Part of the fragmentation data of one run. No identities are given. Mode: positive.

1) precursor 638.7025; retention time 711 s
56.048 (0.137)  124.103 (0.175)  151.180 (0.144)  153.186 (0.153)  206.220 (0.141)  252.307 (0.342)  264.306 (1.000)  265.311 (0.236)  282.318 (0.170)  305.136 (0.163)  331.257 (0.146)  378.974 (0.130)  456.443 (0.149)  478.586 (0.134)  489.471 (0.151)  495.526 (0.139)  506.616 (0.146)  521.677 (0.170)

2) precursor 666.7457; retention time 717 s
121.128 (0.076)  123.143 (0.084)  135.147 (0.094)  189.094 (0.088)  247.283 (0.145)  252.312 (0.161)  253.314 (0.114)  264.311 (1.000)  265.313 (0.159)  282.326 (0.164)  283.309 (0.156)  284.322 (0.104)  292.351 (0.104)  297.318 (0.130)  311.356 (0.115)  413.291 (0.082)  630.740 (0.082)  630.821 (0.080)

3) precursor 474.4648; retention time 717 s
124.091 (0.654)  141.134 (0.617)  147.080 (0.642)  173.049 (0.679)  245.107 (0.605)  295.802 (0.729)  303.153 (0.642)  335.091 (0.642)  339.171 (0.790)  346.188 (0.876)  408.426 (0.568)  419.825 (0.568)  441.309 (0.667)  443.784 (0.556)  455.374 (0.667)  471.325 (0.617)  472.354 (1.000)  474.458 (0.827)

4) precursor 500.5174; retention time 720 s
64.090 (0.088)  116.029 (0.090)  139.079 (0.085)  145.114 (0.107)  170.101 (0.088)  194.018 (0.096)  240.270 (0.085)  242.097 (0.088)  255.287 (0.144)  260.294 (0.087)  268.293 (0.091)  282.321 (0.085)  283.334 (0.127)  345.345 (0.087)  386.157 (0.096)  497.562 (1.000)  498.559 (0.292)  500.518 (0.362)

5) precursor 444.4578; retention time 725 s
162.057 (0.114)  165.003 (0.142)  179.063 (0.109)  195.103 (0.129)  219.108 (0.124)  222.199 (0.101)  245.233 (0.133)  251.016 (0.094)  263.084 (0.135)  303.078 (0.129)  303.971 (0.092)  331.264 (0.116)  388.385 (0.112)  399.264 (0.112)  400.253 (0.124)  427.239 (0.107)  428.423 (0.092)  444.458 (1.000)

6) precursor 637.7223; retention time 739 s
95.103 (0.091)  163.172 (0.060)  165.192 (0.061)  174.093 (0.061)  250.291 (0.127)  252.305 (0.175)  264.244 (0.060)  264.308 (1.000)  265.311 (0.326)  266.312 (0.076)  268.337 (0.085)  278.319 (0.105)  282.320 (0.182)  296.357 (0.063)  311.339 (0.071)  510.624 (0.127)  511.622 (0.066)  618.753 (0.065)

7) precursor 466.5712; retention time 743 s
97.082 (0.111)  121.119 (0.095)  133.121 (0.108)  135.144 (0.148)  162.115 (0.106)  167.106 (0.106)  171.167 (0.090)  192.060 (0.108)  231.142 (0.108)  256.297 (0.113)  270.319 (0.136)  277.183 (0.101)  279.312 (0.146)  312.387 (0.122)  321.275 (0.093)  324.820 (0.104)  337.926 (0.109)  466.569 (1.000)

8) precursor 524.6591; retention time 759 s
133.105 (0.031)  184.238 (0.037)  227.109 (0.030)  227.288 (0.030)  254.322 (0.143)  255.322 (0.044)  258.313 (0.057)  259.321 (0.031)  272.339 (0.111)  273.336 (0.030)  279.163 (0.030)  283.223 (0.030)  286.355 (0.078)  361.402 (0.029)  370.303 (0.029)  522.676 (0.142)  522.740 (0.042)  524.661 (1.000)

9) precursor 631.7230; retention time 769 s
122.117 (0.092)  123.114 (0.098)  123.140 (0.120)  124.055 (0.123)  124.107 (1.000)  125.056 (0.095)  125.100 (0.236)  127.106 (0.112)  167.172 (0.089)  293.313 (0.120)  305.277 (0.098)  501.547 (0.087)  511.650 (0.082)  553.935 (0.092)  574.521 (0.103)  613.672 (0.084)  627.244 (0.124)  628.700 (0.090)

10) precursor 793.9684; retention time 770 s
164.026 (0.120)  184.110 (0.076)  282.226 (0.075)  285.250 (0.076)  286.225 (0.233)  287.223 (0.076)  372.359 (0.085)  385.261 (0.078)  504.865 (0.080)  508.622 (1.000)  508.706 (0.145)  508.812 (0.078)  511.677 (0.085)  592.592 (0.075)  606.650 (0.090)  651.603 (0.082)  791.016 (0.089)  791.849 (0.075)

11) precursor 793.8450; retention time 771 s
120.970 (0.170)  132.102 (0.125)  137.034 (0.121)  158.088 (0.128)  230.057 (0.121)  264.296 (0.134)  281.199 (0.121)  285.168 (0.123)  286.183 (0.187)  286.320 (0.143)  288.195 (0.206)  467.334 (0.134)  495.457 (0.134)  508.546 (1.000)  509.547 (0.315)  510.563 (0.462)  511.561 (0.140)  618.511 (0.130)

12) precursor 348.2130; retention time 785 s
90.981 (0.056)  139.079 (0.050)  148.087 (0.248)  149.094 (0.095)  165.113 (0.061)  166.102 (0.053)  191.094 (0.074)  197.131 (0.053)  204.147 (0.053)  206.144 (0.299)  211.041 (0.060)  230.139 (1.000)  231.141 (0.096)  266.138 (0.104)  303.139 (0.055)  311.133 (0.068)  322.172 (0.050)  333.175 (0.056)

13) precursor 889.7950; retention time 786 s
116.081 (0.135)  143.089 (0.141)  145.102 (0.127)  156.067 (0.133)  184.077 (0.354)  196.020 (0.121)  230.138 (0.133)  274.926 (0.143)  283.017 (1.000)  470.824 (0.131)  508.583 (0.125)  566.896 (0.125)  607.578 (0.123)  627.531 (0.242)  628.539 (0.238)  762.483 (0.125)  886.767 (0.127)  887.563 (0.238)

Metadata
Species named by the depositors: Pseudomonas aeruginosa group
Acquired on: maXis
Health: cystic fibrosis
Material: sputum culture in artificial CF medium
Setting: pH 7
Study: WinCF pH Experiments
Tags: cystic fibrosis
